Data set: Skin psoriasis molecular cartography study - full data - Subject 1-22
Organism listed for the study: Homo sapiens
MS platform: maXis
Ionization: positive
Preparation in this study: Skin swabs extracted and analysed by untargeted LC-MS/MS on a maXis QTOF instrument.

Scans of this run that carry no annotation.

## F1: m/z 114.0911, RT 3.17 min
90.0184|34
108.5363|42
114.0930|100

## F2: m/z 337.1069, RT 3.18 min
115.0387|73
124.9515|56
161.0164|44
202.1137|100
205.1348|67
211.1547|53
227.1288|45
248.0023|57
329.2036|58
335.1820|72

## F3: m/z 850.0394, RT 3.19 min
358.8985|35
361.9480|45
376.1925|32
451.9573|33
470.7052|34
563.9629|32
597.0322|38
797.7938|55
799.4230|31
807.9960|100

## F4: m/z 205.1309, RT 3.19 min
97.9905|27
139.9777|18
146.0324|17
159.0071|23
178.1235|20
187.0097|23
189.1225|18
189.1499|19
196.1331|19
205.1289|100

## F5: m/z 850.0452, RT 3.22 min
337.9428|39
431.9528|43
432.9632|40
507.3003|40
512.9171|49
636.7296|46
750.1920|36
807.9940|100
808.9977|41
850.0525|52

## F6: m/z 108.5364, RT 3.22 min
87.0017|50
90.5265|50
90.9469|32
98.5112|100
99.5076|53
100.1492|22

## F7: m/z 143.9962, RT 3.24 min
84.9548|34
85.9590|48
88.9521|32
111.0391|100
120.0191|35
121.9630|39
125.9870|41
127.0021|37
143.9928|36

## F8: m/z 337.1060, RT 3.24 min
202.1109|22
237.0529|16
249.1527|22
257.9747|16
282.9791|17
291.1162|24
313.1339|11
337.1065|100

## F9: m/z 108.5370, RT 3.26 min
87.0050|49
89.0384|25
89.5061|56
98.2957|28
98.5129|100
98.8958|5

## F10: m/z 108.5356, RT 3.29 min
87.0051|100
90.9033|54
100.0876|46

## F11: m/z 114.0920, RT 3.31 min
82.5381|54
114.0923|100

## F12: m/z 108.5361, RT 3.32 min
97.5148|7
98.5118|100

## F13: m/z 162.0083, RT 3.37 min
102.9700|28
139.9774|36
144.0006|100
146.0925|30
159.0799|46

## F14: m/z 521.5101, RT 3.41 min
299.3482|36
337.0957|26
338.1039|28
340.7115|37
361.8235|27
395.4775|35
498.5005|100
501.3051|36
510.0041|33
519.0044|37

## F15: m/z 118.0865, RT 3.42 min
117.9223|24
117.9785|15
118.0870|100
118.1206|16

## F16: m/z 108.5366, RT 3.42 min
87.0037|100
89.9599|75
99.9583|43

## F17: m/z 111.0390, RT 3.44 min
80.0181|63
87.0063|61
88.0233|100
91.0170|48
96.0089|59
97.0336|51
99.0147|56
100.0100|48
100.0359|59
109.0339|74

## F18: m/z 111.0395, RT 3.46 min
79.0165|49
82.0222|46
87.0046|100
89.0290|18
93.0328|45
97.0331|81
99.0144|45
100.0302|46
105.0135|50
106.0202|40

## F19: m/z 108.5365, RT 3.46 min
78.0142|63
90.9469|99
96.0091|100
97.8981|37
99.8531|39

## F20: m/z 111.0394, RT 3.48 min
77.9967|24
79.0187|27
88.0226|100
96.0109|22
97.0032|20
97.0296|25
99.0126|40
100.0140|19
100.0280|26
109.0360|21

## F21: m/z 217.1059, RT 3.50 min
142.1145|17
155.0712|26
157.9287|36
165.0881|32
169.9535|36
217.1057|100

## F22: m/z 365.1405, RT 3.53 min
151.0990|36
188.1017|46
202.1111|28
233.0696|34
241.0519|35
292.0161|40
306.1312|46
336.8806|29
347.9677|28
365.1365|100

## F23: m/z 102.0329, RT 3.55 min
79.0179|93
88.0215|100
97.0267|57

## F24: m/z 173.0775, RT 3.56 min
128.0775|20
129.0513|17
150.0110|27
155.1034|35
167.9638|39
173.0803|100

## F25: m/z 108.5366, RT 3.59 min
86.0089|100
96.0091|88
99.0145|93

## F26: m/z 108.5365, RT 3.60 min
87.0036|44
97.5149|30
98.5117|100
106.5182|35

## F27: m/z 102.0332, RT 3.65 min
79.0060|25
79.0201|43
79.0360|38
80.0253|51
88.0225|100
91.0228|86
97.0326|47

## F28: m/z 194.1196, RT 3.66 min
113.8946|100
135.0429|65
148.0913|81
149.9648|62
151.9800|66
152.9446|88
153.9617|75
177.0177|78

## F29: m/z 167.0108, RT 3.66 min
100.9926|35
113.0222|47
149.0800|44
149.9380|28
151.0184|56
151.0970|100
162.1714|5

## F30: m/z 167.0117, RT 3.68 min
97.0679|32
107.0483|55
120.0366|40
125.0295|42
125.9871|63
143.9953|43
151.0990|100
162.0044|75

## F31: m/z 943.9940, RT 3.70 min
165.0704|14
192.0622|12
334.8624|13
489.9186|12
595.4266|10
725.2859|11
758.6839|12
846.9366|13
940.9767|12
943.9949|100

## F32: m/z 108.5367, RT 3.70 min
87.0024|84
98.0930|91
99.0146|100

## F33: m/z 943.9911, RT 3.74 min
120.9902|13
224.0952|9
279.1499|16
282.1339|9
396.7396|11
691.0650|9
742.8055|12
885.0527|14
941.5124|11
943.9898|100

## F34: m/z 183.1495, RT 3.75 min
109.0630|31
113.9624|40
121.0646|31
131.9742|38
156.1379|55
159.9653|60
163.1678|28
165.1034|44
166.9785|31
183.1510|100

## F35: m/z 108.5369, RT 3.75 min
86.5092|48
87.0036|15
89.5042|36
98.5147|100
100.2269|36

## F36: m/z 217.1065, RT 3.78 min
91.0531|25
127.1119|27
180.9805|25
201.1174|24
205.0381|35
217.1049|100

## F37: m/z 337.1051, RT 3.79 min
123.1184|28
263.1346|23
293.1788|34
298.0082|36
308.9583|28
314.1902|29
317.1925|39
320.1521|37
321.2558|32
337.1094|100

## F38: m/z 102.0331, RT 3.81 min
79.0147|32
88.0222|100
97.0383|66

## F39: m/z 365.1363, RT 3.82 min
117.0905|41
130.0740|42
145.0586|40
206.0013|50
230.0925|55
276.9519|50
298.1659|54
320.1555|39
332.1353|41
365.1367|100

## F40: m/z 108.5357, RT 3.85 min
79.0554|100
96.0071|78
98.0141|100

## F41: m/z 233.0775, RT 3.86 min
135.1168|14
155.0707|23
158.1111|31
190.0944|18
193.9427|18
210.9556|8
217.0936|26
217.1137|27
218.1124|21
233.0806|100

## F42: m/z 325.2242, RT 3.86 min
195.1183|44
202.1082|40
213.0570|53
233.1696|100
238.1285|31
263.0799|34
265.1216|53
281.9302|30
293.1857|48
305.0745|29

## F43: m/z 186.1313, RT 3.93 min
97.9945|35
144.0011|48
145.1035|71
163.1132|100
164.1156|33
167.1019|39
169.0839|36
180.0138|36
181.1286|72
186.1310|84

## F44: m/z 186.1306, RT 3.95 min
85.9499|42
127.0932|41
144.0119|44
145.1012|29
146.9925|50
163.1163|100
167.1095|31
169.1148|30
181.1260|36
186.1287|60

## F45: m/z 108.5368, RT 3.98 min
89.5061|36
97.5149|26
98.0141|31
98.5112|100
106.5202|41

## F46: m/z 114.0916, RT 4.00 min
82.6084|12
114.0946|100

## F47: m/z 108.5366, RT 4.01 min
96.0228|65
103.9649|100

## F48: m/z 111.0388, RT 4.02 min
88.0213|100
91.0268|47
92.9466|26
96.0384|43
97.0308|43
98.8860|27
99.0139|83
100.0359|42
102.0301|43
108.0213|40

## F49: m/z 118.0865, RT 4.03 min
78.7446|31
118.0860|100

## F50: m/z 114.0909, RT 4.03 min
94.0461|25
97.1031|20
106.9207|16
114.0930|100

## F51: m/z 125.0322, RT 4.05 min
77.0986|51
88.9334|53
105.9342|31
125.0316|100

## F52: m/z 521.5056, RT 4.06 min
239.9850|42
283.0327|60
305.0675|42
378.7379|100
384.0178|43
457.1495|49
498.4914|55
498.9753|54
500.8199|49
507.4890|54

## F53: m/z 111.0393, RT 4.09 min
87.0025|100
88.0190|41
96.0080|64
97.0287|37
99.0106|26

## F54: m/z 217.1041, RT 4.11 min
141.9771|26
167.0222|45
187.7991|9
199.9942|26
201.0329|26
201.1175|25
215.0319|25
217.1034|100

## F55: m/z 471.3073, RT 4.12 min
82.9449|29
133.0911|20
178.8900|18
198.9750|21
233.0787|17
255.0331|17
284.1880|18
325.9658|17
424.3066|19
471.3083|100

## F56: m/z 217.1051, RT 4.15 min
112.1153|15
125.0273|29
151.9825|42
155.0664|19
171.1375|33
181.9850|40
189.0354|30
202.0744|42
213.9053|24
217.1031|100

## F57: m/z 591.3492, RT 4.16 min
191.0851|9
205.1009|10
228.7348|8
233.1350|15
234.1374|11
278.1891|100
279.1935|15
280.1921|10
360.0259|6
449.0044|7

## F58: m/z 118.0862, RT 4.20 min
107.5157|24
118.0860|100

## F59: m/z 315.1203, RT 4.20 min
125.0295|23
135.8551|29
149.0598|100
231.1102|23
275.9476|16
293.1145|16
295.2285|14
297.0210|13
297.2609|17
313.2469|22

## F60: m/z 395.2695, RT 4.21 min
118.0871|100
119.0919|68
167.9716|49
233.0757|37
279.1866|46
313.2170|43
339.9415|48
343.0531|42
351.0076|41
393.2511|49
